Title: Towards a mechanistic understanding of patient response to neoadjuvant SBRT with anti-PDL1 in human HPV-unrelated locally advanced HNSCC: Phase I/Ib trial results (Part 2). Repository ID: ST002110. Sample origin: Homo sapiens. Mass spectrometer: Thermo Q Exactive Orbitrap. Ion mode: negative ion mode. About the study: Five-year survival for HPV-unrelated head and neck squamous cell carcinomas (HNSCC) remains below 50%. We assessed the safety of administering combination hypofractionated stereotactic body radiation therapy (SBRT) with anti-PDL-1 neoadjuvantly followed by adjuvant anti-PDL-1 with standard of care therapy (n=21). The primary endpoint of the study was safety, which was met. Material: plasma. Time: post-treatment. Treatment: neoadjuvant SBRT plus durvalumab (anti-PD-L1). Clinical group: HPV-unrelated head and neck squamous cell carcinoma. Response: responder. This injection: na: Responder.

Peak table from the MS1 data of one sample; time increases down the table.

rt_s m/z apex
101 175.963 4.6e3
102 178.942 3.6e4
102 318.929 2.1e4
102 332.945 1.2e4
102 284.990 9.6e3
102 288.936 8.7e3
102 171.019 7.5e3
102 108.027 7.3e3
102 289.937 5.9e3
102 242.943 6.8e4
102 203.990 2.9e4
102 304.914 2.0e4
102 218.982 2.0e4
102 157.011 1.5e4
102 204.966 1.0e4
102 191.945 9.4e3
102 266.834 8.6e3
102 232.997 7.3e3
103 440.860 6.2e4
103 115.919 5.9e4
103 568.772 5.6e4
103 235.973 3.3e4
103 680.750 2.6e4
103 135.944 1.2e4
103 263.104 1.7e5
103 95.024 1.6e5
103 110.035 1.2e5
103 107.024 1.2e5
103 125.034 9.8e4
103 131.070 7.9e4
103 101.034 5.4e4
103 140.045 5.2e4
103 137.034 5.1e4
103 139.050 3.5e4
103 110.023 2.8e4
103 231.937 2.1e4
104 137.023 1.4e5
104 204.066 8.2e4
104 271.070 7.5e4
104 245.139 5.9e4
104 174.055 4.7e4
104 65.997 3.9e4
104 119.024 3.8e4
104 271.119 2.8e4
104 257.140 2.0e5
104 160.934 8.7e4
104 98.034 4.5e4
104 133.039 4.2e4
104 156.065 3.1e4
104 140.034 2.8e4
104 349.086 2.0e5
104 110.035 1.9e5
104 303.145 1.8e5
104 259.155 1.7e5
104 539.249 1.7e5
104 117.927 1.7e5
104 143.070 1.7e5
104 145.086 1.4e5
104 231.413 1.3e5
104 122.035 1.2e5
104 361.223 1.1e5
104 541.264 1.1e5
104 247.118 1.1e5
104 211.097 1.0e5
104 195.066 1.0e5
104 262.620 9.3e4
104 200.128 9.3e4
104 193.122 8.8e4
104 270.135 8.2e4
104 155.070 8.2e4
104 100.039 7.8e4
104 258.171 6.9e4
104 269.139 6.6e4
104 241.107 6.5e4
104 155.107 6.0e4
104 164.045 4.2e4
104 166.061 3.8e4
104 117.018 3.5e4
104 69.016 3.1e4
104 94.028 3.0e4
105 201.112 2.1e5
105 142.065 2.0e5
105 313.127 2.0e5
105 245.102 1.9e5
105 143.107 1.9e5
105 101.059 1.8e5
105 289.082 1.8e5
105 227.129 1.6e5
105 65.013 1.5e5
105 79.955 1.5e5
105 233.075 1.4e5
105 188.006 1.4e5
105 383.135 1.3e5
105 153.091 1.3e5
105 271.155 1.2e5
105 72.008 1.2e5
105 199.096 1.2e5
105 71.047 1.0e5
105 375.097 1.0e5
105 163.061 9.5e4
105 150.066 8.7e4
105 183.102 8.6e4
105 287.150 8.5e4
105 197.081 7.9e4
105 225.113 7.7e4
105 275.131 7.7e4
105 547.206 7.2e4
105 90.026 6.9e4
105 227.091 5.3e4
105 733.330 5.2e4
105 108.055 4.3e4
105 135.055 3.6e4
105 104.017 3.3e4
105 123.019 3.2e4
105 181.086 3.0e4
105 122.023 2.7e4
105 167.070 2.4e4
105 123.055 2.0e5
105 185.081 1.8e5
105 136.050 1.4e5
105 81.032 9.4e4
105 315.085 6.6e4
105 71.046 6.3e4
105 151.050 6.1e4
105 253.106 5.5e4
105 192.926 4.5e4
105 195.102 4.4e4
105 92.973 4.4e4
105 79.029 2.7e4
105 99.007 2.5e4
105 80.024 2.5e4
105 239.092 2.0e5
105 702.270 2.0e5
105 280.622 1.8e5
105 134.035 1.6e5
105 135.044 1.6e5
105 148.050 1.4e5
105 367.139 1.4e5
105 298.807 1.4e5
105 413.163 1.3e5
105 118.040 1.2e5
105 351.145 1.1e5
105 113.023 1.0e5
105 114.018 9.6e4
105 144.055 9.6e4
105 175.061 9.5e4
105 529.192 9.0e4
105 71.012 8.9e4
105 105.044 8.9e4
105 283.119 7.9e4
105 162.066 7.1e4
105 116.024 6.6e4
105 146.071 6.3e4
105 149.046 5.8e4
105 118.926 5.6e4
105 168.102 5.4e4
105 111.055 4.5e4
105 160.050 4.4e4
105 325.166 3.9e4
105 177.967 3.8e4
105 161.046 3.4e4
105 112.039 3.3e4
105 113.059 2.8e4
106 149.060 1.5e5
106 416.156 1.4e5
106 70.628 1.3e5
106 231.416 9.0e4
106 175.024 8.5e4
106 188.071 7.6e4
106 148.039 6.5e4
106 402.213 5.9e4
106 277.129 5.1e4
106 383.153 4.5e4
106 142.050 4.5e4
106 100.022 1.9e4
106 411.119 1.4e5
106 511.291 1.2e5
106 255.233 1.1e5
106 328.162 7.9e4
106 435.163 7.2e4
106 99.044 3.8e4
106 178.061 3.8e4
106 67.029 2.2e4
106 82.040 1.2e5
106 73.028 1.0e5
106 79.955 9.8e4
106 244.985 7.4e4
106 85.028 4.9e4
106 241.057 4.6e4
106 343.995 3.7e4
106 139.075 3.2e4
107 443.155 9.9e4
107 465.248 5.5e4
107 315.076 5.2e4
107 367.098 5.0e4
107 193.090 4.6e4
107 567.316 2.7e4
107 183.066 2.2e4
107 124.039 2.1e4
107 294.619 8.5e4
107 68.994 6.9e4
107 321.147 5.9e4
107 213.022 5.3e4
107 179.070 5.1e4
107 140.985 4.7e4
107 351.053 3.8e4
107 237.076 3.4e4
107 207.926 2.5e4
107 265.093 2.2e4
107 377.076 2.0e4
107 159.938 1.8e4
107 172.993 2.1e5
107 318.929 1.2e5
107 242.943 1.2e5
107 304.914 1.0e5
107 141.091 8.2e4
107 160.934 7.5e4
107 178.948 6.7e4
107 215.038 6.5e4
107 332.945 6.4e4
107 369.035 5.3e4
107 118.965 4.2e4
107 144.922 4.2e4
107 270.975 3.7e4
107 130.982 3.5e4
107 218.982 3.4e4
107 177.091 3.4e4
107 417.212 3.4e4
107 288.937 3.2e4
107 93.000 2.6e4
107 148.949 2.1e4
107 416.090 1.5e4
107 155.081 1.4e4
108 248.080 2.0e5
108 162.055 1.5e5
108 201.025 1.2e5
108 180.102 1.2e5
108 187.009 1.0e5
108 345.050 9.6e4
108 166.923 9.3e4
108 256.959 8.3e4
108 363.060 7.3e4
108 300.044 7.1e4
108 312.127 6.8e4
108 193.086 6.7e4
108 115.919 5.8e4
108 100.932 5.5e4
108 102.955 4.7e4
108 192.964 4.5e4
108 353.032 4.2e4
108 307.052 3.7e4
108 136.931 3.7e4
108 294.812 3.2e4
108 383.051 2.1e4
108 207.941 1.4e4
108 221.067 1.5e5
108 301.041 4.6e4
108 221.957 3.1e4
108 209.085 3.0e4
108 163.951 2.3e4
108 149.936 2.3e4
108 193.926 2.0e4
108 391.179 2.0e4
108 165.836 1.8e4
108 222.066 1.8e4
108 163.839 1.7e4
108 355.029 1.6e4
108 245.103 1.9e5
108 447.187 1.0e5
108 371.189 8.7e4
108 235.973 4.6e4
108 234.975 4.3e4
108 297.134 3.6e4
108 292.101 3.5e4
108 236.979 2.6e4
108 315.145 2.4e4
108 110.043 1.9e4
108 104.952 1.8e4
109 443.123 1.9e5
109 621.327 5.7e4
109 231.159 2.8e4
109 351.121 2.8e4
109 427.145 2.7e4
109 136.039 2.3e4
109 287.080 2.2e5
109 271.065 1.6e5
109 349.122 7.0e4
109 321.155 6.7e4
109 267.073 6.2e4
109 276.054 5.5e4
109 183.138 5.3e4
109 181.086 4.9e4
109 317.160 4.9e4
109 339.002 4.4e4
109 581.245 4.2e4
109 377.022 4.1e4
109 307.139 3.8e4
109 258.171 2.8e4
109 251.129 2.6e4
109 440.860 2.3e4
109 498.289 2.3e4
109 281.088 2.2e4
109 317.197 2.2e4
109 278.051 2.0e4
109 135.970 1.9e4
109 154.061 1.8e4
110 244.908 2.0e5
110 246.905 1.9e5
110 146.024 1.8e5
110 199.133 1.5e5
110 136.890 1.2e5
110 371.045 1.0e5
110 195.102 9.0e4
110 220.941 8.5e4
110 303.145 7.8e4
110 399.221 5.5e4
110 443.141 4.9e4
110 403.195 4.9e4
110 135.893 4.4e4
110 363.943 3.9e4
110 295.155 3.7e4
110 153.867 3.5e4
110 237.113 3.5e4
110 125.096 3.2e4
110 302.073 3.2e4
110 297.065 3.2e4
110 323.090 3.0e4
110 76.968 2.8e4
110 196.842 2.6e4
110 283.155 2.6e4
110 162.019 2.2e4
110 169.833 2.0e4
110 279.048 2.0e4
110 132.867 1.9e4
110 236.971 1.7e4
110 413.202 1.7e4
110 152.967 1.7e4
110 341.197 1.7e4
110 167.836 1.7e4
110 302.197 1.6e4
110 153.091 1.6e4
110 342.000 1.5e4
110 339.181 1.5e4
110 329.197 1.4e4
110 80.024 1.2e4
110 188.071 8.1e4
110 448.307 7.8e4
110 205.134 4.5e4
110 178.086 4.1e4
110 123.901 2.3e4
110 313.166 1.5e4
110 198.839 1.4e4
110 378.241 1.9e4
110 566.382 1.3e4
111 187.097 1.7e5
111 425.158 1.0e5
111 564.331 7.9e4
111 629.267 7.7e4
111 457.169 7.3e4
111 319.176 6.1e4
111 359.066 5.1e4
111 568.772 4.0e4
111 578.346 4.0e4
111 530.302 3.6e4
111 590.346 3.4e4
111 225.113 3.2e4
111 347.244 3.1e4
111 552.367 2.6e4
111 285.171 2.6e4
111 249.113 2.4e4
111 301.166 2.3e4
111 168.102 1.9e4
111 290.197 1.4e5
111 304.213 8.6e4
111 149.060 5.2e4
111 272.187 4.8e4
111 213.149 4.1e4
111 281.139 2.6e4
111 604.362 1.8e4
111 127.112 1.7e4
111 327.181 1.1e4
112 289.166 1.9e5
112 361.205 9.9e4
112 182.988 6.0e4
112 253.144 3.7e4
112 608.318 1.5e4
112 134.023 1.4e4
112 517.229 1.7e5
112 259.155 9.7e4
112 583.256 5.8e4
112 373.187 5.7e4
113 197.118 1.0e5
113 225.062 9.5e4
113 223.118 7.8e4
113 211.046 6.5e4
113 209.102 2.7e4
113 223.125 1.8e4
113 301.202 1.6e4
113 360.066 1.3e4
113 226.145 1.2e4
